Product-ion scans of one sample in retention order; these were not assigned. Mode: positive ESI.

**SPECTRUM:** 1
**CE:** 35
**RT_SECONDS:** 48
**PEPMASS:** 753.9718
mz	Abundance [%]
87.0435	44
89.0592	77
98.1172	42
125.1550	54
125.8880	64
133.0856	92
221.1377	86
315.3509	73
457.3105	76
494.5105	84
515.7755	81
741.4100	100
$$$$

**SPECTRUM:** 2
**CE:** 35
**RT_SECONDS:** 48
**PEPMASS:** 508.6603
mz	Abundance [%]
89.0594	100
89.1006	41
102.9880	42
106.1041	44
229.0165	44
329.7875	53
404.4878	46
431.1490	43
$$$$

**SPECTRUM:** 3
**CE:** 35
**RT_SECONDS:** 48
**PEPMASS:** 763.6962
mz	Abundance [%]
87.9001	41
89.0595	100
94.9755	34
103.8832	50
125.1429	50
125.9555	57
136.8200	52
144.8921	54
167.8278	66
232.7573	82
274.0197	80
389.1306	73
680.2474	92
$$$$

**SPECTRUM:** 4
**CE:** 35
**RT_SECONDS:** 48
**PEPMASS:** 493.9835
mz	Abundance [%]
85.1008	38
89.0593	100
100.9071	32
130.8615	38
133.0856	44
182.8530	33
183.1151	33
183.8948	35
186.0598	40
236.9842	34
315.2000	36
332.1819	32
448.7535	38
$$$$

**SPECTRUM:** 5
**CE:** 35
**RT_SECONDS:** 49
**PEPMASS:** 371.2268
mz	Abundance [%]
67.9212	55
89.0594	94
101.0595	92
129.0546	100
133.9829	57
147.0646	88
161.0036	57
161.8465	55
210.1174	54
297.9112	62
348.0080	49
$$$$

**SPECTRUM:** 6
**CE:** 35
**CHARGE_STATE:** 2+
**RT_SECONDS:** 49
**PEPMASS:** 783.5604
mz	Abundance [%]
133.0858	15
173.4581	100
173.4676	31
186.9912	11
187.0638	12
198.0696	10
341.9540	14
445.7484	11
542.2466	13
580.3660	12
673.5779	13
1388.1927	12
1544.8052	16
1566.6759	12
$$$$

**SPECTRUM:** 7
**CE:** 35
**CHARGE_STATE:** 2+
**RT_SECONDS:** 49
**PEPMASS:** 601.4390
mz	Abundance [%]
133.0858	41
173.4568	100
173.4664	58
177.1111	32
228.1923	19
417.2589	27
465.7444	20
494.3886	18
504.8930	18
875.9454	18
936.4866	18
953.1751	18
1079.7816	19
1189.4354	18
$$$$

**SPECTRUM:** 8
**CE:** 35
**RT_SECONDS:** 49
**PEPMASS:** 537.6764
mz	Abundance [%]
89.0594	100
90.8924	58
105.8869	63
133.0856	55
321.9933	57
333.2927	56
402.3603	53
$$$$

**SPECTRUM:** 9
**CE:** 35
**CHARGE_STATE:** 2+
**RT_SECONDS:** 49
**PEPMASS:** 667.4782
mz	Abundance [%]
129.0845	6
133.0856	12
135.5301	7
138.8889	6
162.9182	8
171.1045	8
173.4619	100
182.1774	8
226.6292	7
481.1806	8
614.1108	9
669.4156	11
917.3250	9
939.6638	9
$$$$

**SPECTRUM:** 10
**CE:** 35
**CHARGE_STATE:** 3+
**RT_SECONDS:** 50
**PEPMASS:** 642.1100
mz	Abundance [%]
173.4579	100
173.4678	25
177.1120	13
234.6048	11
336.3884	12
415.2544	21
429.2332	14
514.7233	12
611.0630	11
650.6404	11
1020.1896	12
1174.0668	11
1283.9672	13
1679.5334	13
$$$$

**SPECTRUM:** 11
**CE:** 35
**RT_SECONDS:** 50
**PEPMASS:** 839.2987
mz	Abundance [%]
104.0235	54
411.4150	96
695.5986	100
$$$$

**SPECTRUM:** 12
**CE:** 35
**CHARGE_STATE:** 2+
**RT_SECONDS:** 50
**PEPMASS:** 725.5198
mz	Abundance [%]
133.0854	48
134.0888	13
173.4580	100
173.4675	27
177.1123	14
181.2424	10
219.6446	14
286.8466	16
312.8614	13
470.8502	11
560.8792	11
589.9703	12
650.5784	11
821.4554	15
$$$$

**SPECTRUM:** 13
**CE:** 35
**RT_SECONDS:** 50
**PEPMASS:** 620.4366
mz	Abundance [%]
86.0897	10
89.0593	36
133.0855	26
155.0526	10
165.0909	16
177.1116	15
233.1893	15
277.2164	22
321.7571	10
459.0529	10
491.2870	12
588.3833	11
603.4082	30
620.4403	100
$$$$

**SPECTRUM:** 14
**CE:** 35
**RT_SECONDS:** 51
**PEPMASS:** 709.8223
mz	Abundance [%]
89.0602	100
98.0385	28
113.1093	28
133.0863	54
246.1716	30
270.2462	28
276.1748	24
287.9746	27
331.9480	26
346.1626	30
407.8057	30
495.2737	34
608.3950	35
664.4600	44
$$$$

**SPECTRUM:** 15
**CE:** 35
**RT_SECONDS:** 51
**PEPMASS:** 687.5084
mz	Abundance [%]
89.0594	100
125.0479	54
133.0855	76
159.8478	44
230.9823	50
312.0501	44
408.7509	58
673.6118	58
$$$$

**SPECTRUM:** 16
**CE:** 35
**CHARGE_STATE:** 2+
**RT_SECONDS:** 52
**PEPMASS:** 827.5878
mz	Abundance [%]
152.9797	6
153.0492	6
169.8860	7
171.5827	7
173.4601	100
196.3758	7
221.7570	7
236.7463	9
237.9106	9
267.4334	8
314.1924	9
333.1398	7
403.6340	9
999.0572	9
$$$$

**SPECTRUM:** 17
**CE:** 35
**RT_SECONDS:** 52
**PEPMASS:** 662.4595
mz	Abundance [%]
89.0597	14
129.7486	13
145.4659	13
147.3431	20
147.3517	36
147.3629	48
147.3718	24
147.3910	13
173.4590	100
195.3804	13
198.5147	13
241.0089	12
252.8889	13
271.5421	13
$$$$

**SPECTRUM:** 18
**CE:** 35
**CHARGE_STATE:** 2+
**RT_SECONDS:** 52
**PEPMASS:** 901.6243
mz	Abundance [%]
173.4538	14
173.4630	100
198.0930	5
214.3149	6
260.9529	6
354.5580	6
461.2737	6
703.8377	6
880.3063	7
1052.9550	8
1314.6504	6
1631.6428	7
$$$$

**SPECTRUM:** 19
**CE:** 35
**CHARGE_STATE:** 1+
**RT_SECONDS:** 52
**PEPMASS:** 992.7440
mz	Abundance [%]
149.0504	67
229.2622	75
304.2198	88
738.7319	100
795.9651	100
$$$$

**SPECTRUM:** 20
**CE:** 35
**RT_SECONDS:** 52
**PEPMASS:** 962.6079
mz	Abundance [%]
100.0865	59
127.1212	87
143.0971	60
225.9292	88
315.0251	91
574.3353	84
619.6159	100
827.0189	94
$$$$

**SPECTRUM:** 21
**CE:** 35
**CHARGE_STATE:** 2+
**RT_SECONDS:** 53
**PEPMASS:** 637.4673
mz	Abundance [%]
153.5237	9
172.2132	10
173.4623	100
214.5680	10
229.3707	10
236.5073	8
365.9600	9
372.2505	9
510.5774	9
717.7893	11
875.7637	10
910.7106	10
1025.0105	11
1045.9807	10
$$$$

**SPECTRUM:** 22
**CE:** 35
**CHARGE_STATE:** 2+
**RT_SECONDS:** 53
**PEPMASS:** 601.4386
mz	Abundance [%]
133.0854	54
173.4547	25
173.4638	100
175.5522	12
177.1116	18
221.1372	16
263.1915	13
297.2376	12
359.4327	13
399.0584	12
401.1708	12
585.4494	18
630.0289	14
698.2050	12
$$$$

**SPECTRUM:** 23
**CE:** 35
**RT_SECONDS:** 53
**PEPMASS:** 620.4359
mz	Abundance [%]
76.9758	14
82.8965	14
87.0438	15
89.0594	38
133.0855	23
209.1409	13
219.0593	12
277.2162	22
301.9417	12
361.0644	13
571.7234	14
603.4085	41
620.4393	100
$$$$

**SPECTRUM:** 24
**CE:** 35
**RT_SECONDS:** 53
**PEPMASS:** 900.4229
mz	Abundance [%]
92.0200	48
124.1135	55
130.9058	65
224.1538	66
231.1934	73
275.7373	89
301.9988	81
700.4340	100
811.4513	97
$$$$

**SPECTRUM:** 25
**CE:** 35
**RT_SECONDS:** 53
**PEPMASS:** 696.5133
mz	Abundance [%]
89.0595	100
94.9561	65
125.1503	59
165.8258	71
181.1254	64
189.0179	72
192.2451	67
221.0731	59
225.1505	79
242.8221	62
302.7725	64
383.0615	70
524.8234	69
$$$$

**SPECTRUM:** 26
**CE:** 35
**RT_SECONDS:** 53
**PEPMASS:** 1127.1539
mz	Abundance [%]
109.1224	52
115.9066	50
117.9036	57
167.1425	73
168.8276	76
190.9595	68
199.0260	72
293.9821	100
339.2922	83
391.9897	84
459.4339	80
461.3315	90
596.6516	87
$$$$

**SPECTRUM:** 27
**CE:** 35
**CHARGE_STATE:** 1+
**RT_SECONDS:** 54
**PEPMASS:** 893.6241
mz	Abundance [%]
149.1405	69
179.2236	66
183.9644	63
207.0730	87
221.2320	71
314.9913	72
320.7776	72
327.2995	70
343.3644	73
391.0924	83
467.3645	80
504.7354	100
520.1555	90
615.5910	95
$$$$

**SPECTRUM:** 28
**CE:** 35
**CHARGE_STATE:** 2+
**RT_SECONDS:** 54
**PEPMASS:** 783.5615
mz	Abundance [%]
133.0851	13
173.4553	61
173.4648	100
174.5773	13
188.6972	15
227.2570	13
245.2435	13
307.0300	16
332.7252	14
343.5458	15
352.9184	17
359.0834	14
406.4906	15
498.3475	14
$$$$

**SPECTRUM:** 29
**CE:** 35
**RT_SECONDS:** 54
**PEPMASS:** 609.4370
mz	Abundance [%]
78.8793	92
89.0595	99
473.1056	100
481.4569	93
599.3613	89
$$$$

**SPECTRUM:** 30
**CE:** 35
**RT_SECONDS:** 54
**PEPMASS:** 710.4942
mz	Abundance [%]
89.0598	100
97.0353	42
136.0073	50
140.1498	43
232.1131	46
314.2832	44
654.1932	50
672.9719	53
$$$$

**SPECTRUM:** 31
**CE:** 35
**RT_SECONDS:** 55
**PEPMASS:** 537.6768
mz	Abundance [%]
89.0594	100
133.0856	33
177.1113	59
467.4030	35
$$$$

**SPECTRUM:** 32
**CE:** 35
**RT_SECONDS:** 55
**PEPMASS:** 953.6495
mz	Abundance [%]
108.8838	59
112.9539	47
115.9931	40
122.0683	48
151.9787	57
205.0645	100
582.8912	78
678.0635	76
682.0040	69
947.1456	75
$$$$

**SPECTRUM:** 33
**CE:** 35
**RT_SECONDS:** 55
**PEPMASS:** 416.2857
mz	Abundance [%]
65.9227	60
78.0219	60
89.0593	75
133.0854	100
144.0262	63
174.2091	61
174.9101	66
226.8868	70
339.8490	66
390.3534	66
$$$$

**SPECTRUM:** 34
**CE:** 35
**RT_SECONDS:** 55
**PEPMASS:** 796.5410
mz	Abundance [%]
172.0212	20
191.7939	28
199.8392	18
227.2000	54
251.0955	22
277.2154	31
288.0747	20
288.0921	19
331.9316	24
460.8476	24
494.8119	21
556.6296	22
585.9154	21
796.5411	100
$$$$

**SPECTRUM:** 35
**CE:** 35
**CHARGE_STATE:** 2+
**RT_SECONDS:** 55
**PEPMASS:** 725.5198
mz	Abundance [%]
133.0860	19
135.7071	12
148.7282	12
173.4577	100
173.4668	28
200.1309	13
205.3989	13
208.7883	16
258.8290	14
364.9597	13
388.6623	15
453.9805	17
662.1478	18
917.5629	20
$$$$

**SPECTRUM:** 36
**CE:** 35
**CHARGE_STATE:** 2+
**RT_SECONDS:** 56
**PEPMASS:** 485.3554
mz	Abundance [%]
133.0857	22
133.4560	11
154.1197	11
155.3751	10
173.4623	100
180.4989	10
191.5780	11
196.9826	11
198.9036	10
256.0032	11
341.5577	15
373.3813	13
412.1192	13
648.1185	13
$$$$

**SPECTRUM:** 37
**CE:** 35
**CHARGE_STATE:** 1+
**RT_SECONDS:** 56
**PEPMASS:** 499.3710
mz	Abundance [%]
89.0594	100
133.0857	78
149.0993	42
164.9201	96
179.9325	42
324.2309	42
467.3420	39
$$$$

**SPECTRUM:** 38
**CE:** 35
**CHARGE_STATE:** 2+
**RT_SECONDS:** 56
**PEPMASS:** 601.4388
mz	Abundance [%]
133.0855	40
173.4600	100
177.1115	24
193.4952	13
212.1230	12
217.9979	13
234.6441	13
247.5378	12
275.0843	12
309.1892	14
361.0529	12
387.2175	13
591.8870	13
633.7377	12
$$$$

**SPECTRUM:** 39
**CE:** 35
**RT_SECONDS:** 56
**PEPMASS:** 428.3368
mz	Abundance [%]
89.0595	67
94.9602	60
117.9241	62
150.8133	58
164.9200	100
172.2178	67
207.2505	64
276.7998	61
312.9328	70
$$$$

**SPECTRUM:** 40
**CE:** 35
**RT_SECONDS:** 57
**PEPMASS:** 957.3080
mz	Abundance [%]
115.9635	44
127.9441	50
217.1116	72
256.8067	66
317.8139	76
574.5074	100
670.8960	81
711.2915	77
744.2516	74
$$$$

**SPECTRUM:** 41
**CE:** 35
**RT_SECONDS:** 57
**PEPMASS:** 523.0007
mz	Abundance [%]
89.0593	91
101.8989	92
133.0856	80
168.7982	100
290.7326	83
336.7319	77
355.4031	83
$$$$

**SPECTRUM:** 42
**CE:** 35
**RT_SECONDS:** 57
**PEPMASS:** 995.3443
mz	Abundance [%]
110.0349	53
213.0372	71
300.8690	77
303.7614	74
304.0857	83
658.5528	84
902.9151	100
$$$$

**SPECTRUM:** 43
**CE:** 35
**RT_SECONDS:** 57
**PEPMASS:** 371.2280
mz	Abundance [%]
100.8892	55
126.0586	58
129.0544	100
147.0649	84
148.9039	56
268.2622	75
$$$$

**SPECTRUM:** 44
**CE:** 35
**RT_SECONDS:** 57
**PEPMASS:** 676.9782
mz	Abundance [%]
115.0444	96
199.8472	94
211.9349	86
220.0300	80
292.1945	82
297.1889	83
341.8120	79
414.3126	94
436.2553	100
535.9745	95
583.7075	88
654.2911	82
659.3986	94
$$$$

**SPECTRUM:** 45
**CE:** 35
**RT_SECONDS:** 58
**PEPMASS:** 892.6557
mz	Abundance [%]
133.0856	95
152.8044	62
177.1111	100
227.7435	71
714.6027	88
$$$$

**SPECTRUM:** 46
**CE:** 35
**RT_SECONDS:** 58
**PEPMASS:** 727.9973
mz	Abundance [%]
89.0600	100
113.9791	40
134.0293	36
237.1720	40
244.0421	36
323.9433	40
514.9071	44
608.2830	40
$$$$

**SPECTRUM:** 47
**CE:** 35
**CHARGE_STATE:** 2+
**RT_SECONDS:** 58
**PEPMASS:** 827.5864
mz	Abundance [%]
151.1838	6
167.3594	6
173.4628	100
302.5267	7
321.0612	7
326.1898	7
391.2285	7
715.4966	8
827.5804	13
1082.7712	8
1589.2540	8
$$$$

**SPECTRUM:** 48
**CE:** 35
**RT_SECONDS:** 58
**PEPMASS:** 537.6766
mz	Abundance [%]
80.9889	48
89.0593	100
95.9191	61
121.8940	47
133.0856	87
202.8202	54
406.0610	54
516.6697	54
$$$$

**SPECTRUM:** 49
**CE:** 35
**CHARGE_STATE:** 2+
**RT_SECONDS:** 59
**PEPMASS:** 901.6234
mz	Abundance [%]
166.6902	11
173.4556	65
173.4649	100
188.7505	11
223.7076	11
243.1913	12
337.7064	12
369.8389	12
371.3968	13
381.5221	11
482.5393	13
563.5552	12
711.5355	12
1606.1514	15
$$$$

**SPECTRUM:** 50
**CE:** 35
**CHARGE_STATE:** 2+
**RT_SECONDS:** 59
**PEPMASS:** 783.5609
mz	Abundance [%]
133.0858	10
162.8163	7
173.0754	5
173.4590	100
223.4817	6
249.3565	7
279.6971	7
346.8495	8
408.9540	9
642.4586	8
779.2610	7
1010.3820	9
1521.0447	12
1522.0515	8
$$$$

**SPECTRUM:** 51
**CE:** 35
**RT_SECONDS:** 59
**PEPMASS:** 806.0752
mz	Abundance [%]
87.0438	53
89.0593	100
100.0678	36
103.0206	36
114.8439	52
133.0853	59
179.1564	59
196.9944	60
330.0312	77
474.6667	72
596.6838	67
654.5350	79
$$$$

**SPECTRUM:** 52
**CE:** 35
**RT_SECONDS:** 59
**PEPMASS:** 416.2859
mz	Abundance [%]
70.0222	80
89.0593	89
98.9320	73
122.9843	81
199.0809	83
230.0866	72
268.0697	81
311.7839	100
336.6906	89
$$$$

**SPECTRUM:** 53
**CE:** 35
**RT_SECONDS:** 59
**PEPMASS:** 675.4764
mz	Abundance [%]
89.0594	100
93.1048	50
116.0931	38
139.9013	44
194.1205	46
529.4859	45
$$$$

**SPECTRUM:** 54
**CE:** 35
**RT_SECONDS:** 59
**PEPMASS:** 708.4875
mz	Abundance [%]
89.0600	32
105.8881	28
133.0863	39
374.4068	26
383.1427	30
439.1729	25
439.2044	51
495.2696	98
528.4489	26
551.3307	56
578.1437	27
607.3950	74
663.4574	100
688.3785	25
$$$$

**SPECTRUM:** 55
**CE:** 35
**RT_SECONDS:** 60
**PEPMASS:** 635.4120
mz	Abundance [%]
255.9237	28
301.2704	30
536.0081	33
635.4117	100
$$$$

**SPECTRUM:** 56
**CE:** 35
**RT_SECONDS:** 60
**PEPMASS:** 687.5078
mz	Abundance [%]
89.0594	100
133.0854	59
219.8575	33
251.9961	33
314.8159	35
318.2416	31
408.3727	34
521.3668	31
524.8558	33
$$$$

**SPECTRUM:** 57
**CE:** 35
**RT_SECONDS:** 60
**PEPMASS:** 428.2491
mz	Abundance [%]
164.9199	100
253.1976	72
271.1534	85
387.7878	61
$$$$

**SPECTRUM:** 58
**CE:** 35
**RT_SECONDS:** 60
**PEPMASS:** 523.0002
mz	Abundance [%]
89.0593	100
118.0762	54
164.1817	50
410.3581	54
$$$$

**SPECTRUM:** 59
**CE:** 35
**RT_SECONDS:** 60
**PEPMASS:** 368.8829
mz	Abundance [%]
69.9804	11
75.9532	13
99.9008	13
103.9696	11
154.8672	12
164.9201	100
205.8212	12
212.0806	12
220.9477	13
232.9069	19
250.9658	12
299.8509	13
300.8344	16
$$$$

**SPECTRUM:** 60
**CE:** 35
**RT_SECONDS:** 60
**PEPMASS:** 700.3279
mz	Abundance [%]
87.0442	42
89.0600	100
133.0862	39
598.4697	33
$$$$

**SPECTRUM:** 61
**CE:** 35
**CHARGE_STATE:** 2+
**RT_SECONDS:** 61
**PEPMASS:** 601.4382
mz	Abundance [%]
133.0854	50
134.0889	13
173.4577	100
173.4668	27
177.1118	18
181.8006	12
192.9103	12
221.1384	13
363.3216	14
375.4619	15
417.2613	20
532.2052	13
603.4077	18
782.0645	18
$$$$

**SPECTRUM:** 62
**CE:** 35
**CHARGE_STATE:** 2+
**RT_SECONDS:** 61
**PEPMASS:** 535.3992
mz	Abundance [%]
133.0855	21
173.4581	100
173.4671	19
177.1113	11
221.1379	17
239.6004	11
256.3459	11
282.7354	11
416.4143	14
419.3605	13
434.0481	13
537.3398	23
639.2484	12
732.1171	11
$$$$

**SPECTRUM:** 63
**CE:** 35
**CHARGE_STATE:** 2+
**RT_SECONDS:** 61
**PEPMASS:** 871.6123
mz	Abundance [%]
173.4607	100
224.5434	6
244.2646	6
329.5178	7
344.7861	6
425.7550	6
499.3830	6
500.9006	6
593.9069	7
1094.1886	7
1204.0632	6
1274.7910	6
1384.8838	8
1681.5535	7
$$$$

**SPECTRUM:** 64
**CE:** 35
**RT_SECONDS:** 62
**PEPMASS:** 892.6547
mz	Abundance [%]
103.0386	74
131.0731	63
133.0852	92
177.1118	69
184.0016	69
186.7726	70
192.0050	68
224.2135	76
225.9337	77
333.0996	80
416.9204	82
643.6661	88
743.9850	100
840.9025	94
$$$$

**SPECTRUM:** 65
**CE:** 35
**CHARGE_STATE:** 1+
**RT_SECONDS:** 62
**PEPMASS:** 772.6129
mz	Abundance [%]
91.0816	51
94.9598	50
95.0418	43
97.9713	46
97.9744	46
106.8667	58
126.0585	69
132.8337	59
168.0167	82
241.1936	81
295.0864	100
302.6693	94
447.8087	95
$$$$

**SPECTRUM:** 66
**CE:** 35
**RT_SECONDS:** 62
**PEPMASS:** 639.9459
mz	Abundance [%]
89.0595	100
89.8796	52
133.0856	66
168.0312	42
177.1130	50
261.7302	43
371.7181	45
375.7836	48
382.0669	50
429.7763	47
$$$$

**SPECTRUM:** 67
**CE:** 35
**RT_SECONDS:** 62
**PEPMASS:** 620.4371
mz	Abundance [%]
89.0594	31
112.8798	12
133.0855	38
174.1918	11
233.1893	21
277.2163	27
326.1557	12
393.3772	12
482.7656	11
491.2814	19
603.4095	32
620.4399	100
$$$$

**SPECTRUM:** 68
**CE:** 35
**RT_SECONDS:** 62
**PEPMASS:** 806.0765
mz	Abundance [%]
89.0595	74
96.0732	34
110.9974	36
128.0919	40
133.0856	100
166.0952	43
220.8520	55
244.0171	49
279.8467	63
313.9968	60
355.6685	63
385.1760	53
798.8448	64
$$$$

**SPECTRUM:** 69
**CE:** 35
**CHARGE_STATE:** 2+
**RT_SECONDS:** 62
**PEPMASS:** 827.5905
mz	Abundance [%]
147.3340	20
147.3440	28
147.3544	51
147.3638	57
147.3738	27
173.4553	46
173.4648	100
211.4190	21
320.1584	25
645.9858	23
767.2423	24
776.2814	24
909.5920	22
1323.6289	26
$$$$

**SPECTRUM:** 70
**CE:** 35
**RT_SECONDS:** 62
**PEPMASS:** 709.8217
mz	Abundance [%]
83.8769	36
89.0601	100
133.0865	37
177.1132	38
231.2078	37
326.7979	32
436.8508	36
440.2079	37
496.2719	54
664.4592	72
$$$$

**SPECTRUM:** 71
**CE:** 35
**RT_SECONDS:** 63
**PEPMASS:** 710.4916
mz	Abundance [%]
87.0442	47
89.0571	36
89.0599	100
275.1214	38
321.1691	35
335.8989	37
557.2858	39
$$$$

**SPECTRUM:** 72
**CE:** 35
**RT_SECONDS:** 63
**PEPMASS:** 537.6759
mz	Abundance [%]
89.0593	100
102.9240	35
128.0015	37
133.0858	66
152.0015	36
177.1117	48
206.8709	37
207.7833	35
215.9287	35
253.0099	39
312.6625	44
318.3118	39
422.0582	40
497.6857	38
$$$$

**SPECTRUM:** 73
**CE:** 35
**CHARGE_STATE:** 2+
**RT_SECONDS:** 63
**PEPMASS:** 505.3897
mz	Abundance [%]
133.0857	15
147.3332	12
147.3423	16
147.3521	25
147.3622	40
147.3716	22
147.3817	14
152.0349	14
173.4599	100
306.8518	13
389.9723	13
448.7836	15
639.6275	15
653.0877	14
$$$$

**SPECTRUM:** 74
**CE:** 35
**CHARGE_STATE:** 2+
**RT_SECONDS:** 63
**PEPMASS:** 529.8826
mz	Abundance [%]
118.1376	8
124.0127	9
133.0852	22
173.4554	57
173.4649	100
184.0582	10
217.7557	11
220.1004	10
234.7119	11
270.6247	11
592.3197	13
888.7631	13
929.5799	13
1051.0200	14
$$$$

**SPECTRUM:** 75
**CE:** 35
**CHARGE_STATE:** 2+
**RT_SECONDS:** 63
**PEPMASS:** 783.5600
mz	Abundance [%]
161.3904	7
172.0476	6
173.4625	100
203.9794	6
210.0899	6
277.5904	6
320.2516	6
464.6862	6
526.5283	6
569.0485	7
636.9202	7
1220.3711	7
1226.4380	6
1270.5707	6
$$$$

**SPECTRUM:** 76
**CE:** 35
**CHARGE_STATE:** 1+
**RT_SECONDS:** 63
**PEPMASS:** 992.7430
mz	Abundance [%]
115.9516	60
118.9398	60
306.2085	92
431.4032	94
465.8557	93
668.8528	100
$$$$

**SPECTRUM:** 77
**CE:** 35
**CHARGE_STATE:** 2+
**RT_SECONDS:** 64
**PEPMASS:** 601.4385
mz	Abundance [%]
133.0855	28
173.4574	100
173.4670	36
177.1115	17
186.1819	7
239.5805	7
252.0836	7
260.1463	7
298.4045	7
337.3470	9
417.2581	10
478.5836	8
554.3170	8
778.6067	8
$$$$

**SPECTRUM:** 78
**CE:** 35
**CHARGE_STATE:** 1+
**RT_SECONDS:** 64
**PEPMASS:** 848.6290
mz	Abundance [%]
89.0593	47
89.9199	37
121.0781	45
139.9857	64
147.0896	67
198.9656	87
206.8890	75
214.0623	72
365.0263	78
466.8079	100
508.0956	84
611.4590	77
$$$$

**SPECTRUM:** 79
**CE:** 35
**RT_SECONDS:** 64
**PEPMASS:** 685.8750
mz	Abundance [%]
89.0593	100
133.0855	62
160.2056	32
235.0072	39
238.7294	33
337.0760	34
388.8254	38
436.1106	44
678.6110	37
$$$$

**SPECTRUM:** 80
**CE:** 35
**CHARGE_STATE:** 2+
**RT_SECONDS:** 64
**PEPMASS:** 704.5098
mz	Abundance [%]
133.4148	8
134.1401	7
146.2032	7
153.0499	7
173.4535	15
173.4632	100
176.0452	8
189.4597	8
237.4108	11
264.7162	11
380.8392	9
549.9874	10
857.6241	12
$$$$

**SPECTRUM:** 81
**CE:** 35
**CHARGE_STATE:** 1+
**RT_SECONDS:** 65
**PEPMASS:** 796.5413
mz	Abundance [%]
101.0330	18
105.1352	20
115.8904	22
145.1637	28
171.1448	30
227.2000	47
234.0099	37
400.8658	31
440.3919	32
486.1149	34
657.3091	35
796.5432	100
$$$$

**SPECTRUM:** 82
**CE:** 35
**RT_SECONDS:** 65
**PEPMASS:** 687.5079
mz	Abundance [%]
89.0593	100
96.9035	34
133.0856	76
304.9529	36
451.0339	34
488.8461	31
565.5009	36
643.3257	34
$$$$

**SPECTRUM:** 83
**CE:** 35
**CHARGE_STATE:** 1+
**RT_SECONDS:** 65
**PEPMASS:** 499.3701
mz	Abundance [%]
89.0595	100
90.9764	38
133.0856	80
154.0479	34
164.9203	43
279.0453	42
294.8781	51
315.9116	37
329.2349	34
351.3721	39
381.6990	38
405.9097	39
438.7448	35
$$$$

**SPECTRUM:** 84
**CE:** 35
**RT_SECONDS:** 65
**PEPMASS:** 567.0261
mz	Abundance [%]
80.9368	50
89.0593	84
128.1681	56
133.0854	100
135.1720	56
294.8781	82
300.1108	56
362.8646	58
455.1646	64
457.0656	57
$$$$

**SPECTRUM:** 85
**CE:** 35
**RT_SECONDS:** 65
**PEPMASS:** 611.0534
mz	Abundance [%]
89.0593	89
119.8518	75
158.0963	75
164.9205	100
165.9005	79
195.1334	81
198.1714	88
248.0416	80
509.1887	85
565.7028	87
$$$$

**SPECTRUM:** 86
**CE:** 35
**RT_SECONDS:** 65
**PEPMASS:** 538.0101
mz	Abundance [%]
82.9334	47
89.0594	100
115.8435	48
177.1116	62
283.2622	58
342.6664	52
467.7279	49
$$$$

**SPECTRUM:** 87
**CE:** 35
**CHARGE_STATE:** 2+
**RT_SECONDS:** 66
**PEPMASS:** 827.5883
mz	Abundance [%]
173.4617	100
201.4666	6
245.0558	6
256.3180	6
262.6128	7
272.8905	6
278.0016	5
341.8123	8
766.7998	10
827.5851	8
1218.5371	14
1218.9613	6
1219.4539	7
1443.0573	8
$$$$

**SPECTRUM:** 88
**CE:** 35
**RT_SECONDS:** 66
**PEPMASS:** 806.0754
mz	Abundance [%]
89.0594	100
133.0855	94
269.9457	47
286.7999	48
337.0911	48
377.6706	45
381.3709	55
708.0959	55
$$$$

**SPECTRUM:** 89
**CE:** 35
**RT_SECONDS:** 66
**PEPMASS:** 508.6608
mz	Abundance [%]
89.0593	100
123.8441	34
133.0854	52
164.9202	67
208.8310	38
251.2277	40
269.9673	39
$$$$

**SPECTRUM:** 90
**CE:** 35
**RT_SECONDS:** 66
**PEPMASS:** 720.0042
mz	Abundance [%]
112.9910	91
122.9094	82
123.9102	91
178.0877	100
179.9795	90
359.7778	94
512.0605	83
539.2255	99
619.0052	86
655.8241	94
$$$$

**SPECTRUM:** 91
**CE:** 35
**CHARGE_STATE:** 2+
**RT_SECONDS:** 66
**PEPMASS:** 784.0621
mz	Abundance [%]
133.0853	18
135.1814	13
139.6964	16
159.9784	17
173.4554	63
173.4651	100
182.4148	17
297.9509	18
454.3457	20
655.7375	19
682.8827	20
784.0543	30
834.9642	24
$$$$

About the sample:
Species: Homo sapiens
Acquired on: Obitrap ID-X Tribrid
Study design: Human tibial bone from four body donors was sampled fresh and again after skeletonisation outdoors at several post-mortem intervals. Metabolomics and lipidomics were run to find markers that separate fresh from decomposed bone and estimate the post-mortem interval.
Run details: method: reversed-phase C18, positive ESI, lipidomics; clinical group: deceased body donor; material: tibial bone; decomposition stage: Skeletonised; time: 219 days post-mortem
Data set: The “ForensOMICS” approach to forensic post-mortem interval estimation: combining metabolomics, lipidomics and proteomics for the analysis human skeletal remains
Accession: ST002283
